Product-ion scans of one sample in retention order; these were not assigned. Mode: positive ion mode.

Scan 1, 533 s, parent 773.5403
90.9760:2 140.0675:1 158.9629:1 200.9498:1 216.9182:1 226.9508:6 329.2436:1 336.9298:1 362.9305:1 369.8836:1 635.1607:1 708.9655:1 771.4887:1 773.5409:100

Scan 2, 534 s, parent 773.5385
200.9495:13 226.9518:21 362.9264:9 430.9209:5 703.4809:5 773.5403:100

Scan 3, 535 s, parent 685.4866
80.9491:2 200.9516:4 216.9269:5 226.9505:5 685.4868:100

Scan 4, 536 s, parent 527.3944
184.8884:9 200.9514:25 252.8745:14 524.3587:5 525.2941:21 525.3594:9 527.3896:100

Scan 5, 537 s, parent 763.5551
90.9765:1 140.0719:1 158.9638:2 200.9534:2 216.9232:9 226.9500:8 352.9066:2 420.8850:2 430.9143:2 730.4897:3 739.8079:1 763.5567:100

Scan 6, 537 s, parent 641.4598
128.9524:10 158.9648:10 184.8894:9 200.9504:8 226.9527:9 242.8485:8 283.2663:12 311.2956:15 638.6046:7 641.4613:100

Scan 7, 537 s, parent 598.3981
190.9228:10 200.9510:38 311.2957:4 328.8957:4 394.8762:6 596.6057:8 596.8762:5 598.3958:100

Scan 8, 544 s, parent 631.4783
90.9758:2 158.9627:4 226.8753:3 226.9537:11 294.8629:2 362.9275:2 631.4767:100

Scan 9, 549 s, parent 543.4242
158.9631:5 184.8857:4 200.9516:58 216.9237:4 226.8763:5 252.8782:6 256.2666:5 284.2943:3 294.8664:5 311.2938:5 320.8660:6 344.7945:3 540.5302:5 541.5421:6 543.4235:100

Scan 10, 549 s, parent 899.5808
90.9780:5 158.9630:16 199.1677:7 200.9498:8 216.9201:10 218.9197:5 226.9512:42 227.1966:7 307.2647:5 310.9332:6 336.9246:10 352.9025:10 362.9314:9 420.8984:17 422.8981:5 488.8900:13 556.8740:11 750.4656:11 750.9602:11 899.5855:100

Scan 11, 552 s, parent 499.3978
90.9762:32 158.9628:32 184.8872:13 185.8877:3 226.9504:21 252.8741:4 499.3965:100

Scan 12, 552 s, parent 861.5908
90.9767:3 140.0668:4 158.9626:10 200.9503:14 216.9210:11 226.9542:21 320.8642:6 336.9340:4 352.8969:4 388.8495:3 456.8408:5 520.8342:3 598.8633:4 861.5903:100

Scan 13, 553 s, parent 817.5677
90.9769:1 158.9623:2 200.9523:3 216.9250:4 218.9162:1 226.9504:5 342.9011:1 352.8986:1 378.9139:1 817.5668:100

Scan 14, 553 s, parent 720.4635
158.9625:8 174.9504:15 184.8898:6 200.9508:16 216.9199:7 226.9505:24 242.9408:10 252.8746:7 310.8380:8 310.9268:15 320.8639:7 378.8198:5 378.9187:12 388.8487:8 446.8147:5 718.7927:12 720.4622:100

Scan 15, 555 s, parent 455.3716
184.8898:20 185.8862:4 252.8768:6 455.3710:100

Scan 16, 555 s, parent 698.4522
90.9771:6 158.9633:12 200.9525:14 218.9183:6 226.9513:43 294.8651:5 294.9368:6 362.8533:4 494.8203:3 696.4359:5 698.4484:100

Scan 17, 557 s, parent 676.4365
64.9791:2 158.9632:7 200.9513:48 216.9221:4 226.9527:6 227.1988:3 336.9281:8 404.9142:3 674.7631:2 676.4356:100

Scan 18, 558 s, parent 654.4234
90.9756:1 158.9641:1 200.9500:2 216.9256:1 226.9520:2 227.2003:2 652.4213:1 654.4236:100

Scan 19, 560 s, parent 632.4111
158.9639:3 184.8885:1 200.9526:1 226.8745:1 226.9533:5 227.2008:3 228.2021:1 252.8762:1 294.8644:1 430.8466:1 612.3898:1 632.4108:100

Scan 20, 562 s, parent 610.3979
64.9775:1 200.9508:11 227.1998:2 336.9262:1 610.3976:100

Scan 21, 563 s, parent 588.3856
200.9502:1 227.1992:1 588.3843:100

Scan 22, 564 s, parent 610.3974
158.9632:6 184.8893:3 200.9516:100 226.9519:11 280.8986:2 283.2600:3 320.8597:2 336.9272:11 607.3987:3 610.3986:73

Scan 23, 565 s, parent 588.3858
64.9785:1 90.9762:1 158.9609:1 184.8887:2 190.9215:1 200.9536:2 206.8903:1 216.9240:1 226.9510:1 227.2000:1 250.8774:1 252.8745:2 320.8599:1 588.3849:100

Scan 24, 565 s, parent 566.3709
90.9758:1 158.9632:2 226.9497:5 227.1987:1 566.3716:100

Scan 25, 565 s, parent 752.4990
90.9759:6 158.9650:11 174.9528:5 200.9533:8 216.9234:28 218.9133:7 226.9529:28 310.9268:7 342.8763:4 344.8715:4 352.8036:4 352.8996:9 388.8464:4 410.8595:4 412.8577:5 420.8953:5 603.3719:17 603.8754:11 711.3716:4 752.4971:100

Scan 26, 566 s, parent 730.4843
158.9632:2 200.9540:3 216.9215:2 218.9212:3 226.9506:11 252.8754:5 307.2586:2 320.8630:11 336.9344:2 352.8920:2 362.9338:2 388.8515:5 394.7876:2 456.8364:3 566.3747:4 566.8753:2 581.3577:17 581.8616:12 582.3690:5 686.4494:2 727.4731:5 730.4844:100

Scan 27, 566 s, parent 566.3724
90.9748:1 158.9641:5 226.8775:1 226.9513:6 227.1999:1 566.3726:100

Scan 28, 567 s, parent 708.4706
158.9630:4 174.9534:2 200.9519:12 226.9513:3 252.8803:2 312.8318:2 336.9266:4 378.9175:2 559.2350:2 559.3469:14 559.8503:12 560.3577:3 708.4708:100

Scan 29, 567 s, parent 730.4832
158.9625:8 200.9529:18 216.9231:6 226.9500:31 252.8800:13 253.8766:5 320.8657:22 388.8557:12 394.8870:9 456.8379:5 524.8227:5 581.3575:18 581.8594:11 686.4498:5 727.7900:5 728.4598:8 730.4819:100

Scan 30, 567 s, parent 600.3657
90.9783:8 158.9626:20 190.9243:13 192.9218:5 200.9514:100 216.9197:5 226.9519:16 258.9140:5 326.9068:7 336.9267:5 566.3698:11 566.8807:5 597.3186:4 597.4379:42 598.4431:24

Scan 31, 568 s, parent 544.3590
90.9759:1 200.9530:2 216.9235:1 226.8745:1 226.9498:1 227.2037:1 294.8634:1 544.3588:100

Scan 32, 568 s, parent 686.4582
90.9764:6 158.9606:4 200.9540:8 208.8910:4 216.9236:14 218.9218:8 226.9510:18 537.3364:17 537.8395:19 684.4598:6 686.4547:100

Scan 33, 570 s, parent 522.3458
90.9760:2 158.9614:1 184.8869:5 185.8904:2 200.9508:1 252.8766:4 320.8659:1 388.8534:1 522.3451:100

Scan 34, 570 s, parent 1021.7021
226.9511:1 1021.7021:100

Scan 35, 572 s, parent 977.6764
226.9517:1 977.6766:100

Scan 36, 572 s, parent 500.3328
90.9764:60 158.9628:100 159.9682:6 184.8889:32 185.8868:8 226.9502:56 252.8760:33 294.9376:5 500.3307:85

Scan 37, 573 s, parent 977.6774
226.9501:2 227.1969:1 430.9155:1 977.6769:100

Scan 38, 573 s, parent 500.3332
90.9755:58 158.9636:100 184.8881:37 226.8749:4 226.9499:62 252.8777:28 500.3316:19

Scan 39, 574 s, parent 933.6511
933.6498:100

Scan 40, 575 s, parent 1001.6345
90.9739:5 140.0667:7 158.9633:22 200.9511:23 226.9507:74 320.8686:6 326.8965:7 336.9306:14 362.9276:10 378.9175:7 388.8537:8 430.9062:12 456.8440:12 462.8620:7 524.8204:18 592.8162:9 660.7977:5 933.6493:100 934.6529:58 935.6482:10 997.7160:29 998.7216:37 999.7348:9 1001.6433:13

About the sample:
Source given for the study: Marine Sediment
Instrument: impact
Sample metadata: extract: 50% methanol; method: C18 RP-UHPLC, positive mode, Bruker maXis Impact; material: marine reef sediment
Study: SEED Sediment Samples Dec 2018
Tags: Marine Sediment, Reef, Soil
Repository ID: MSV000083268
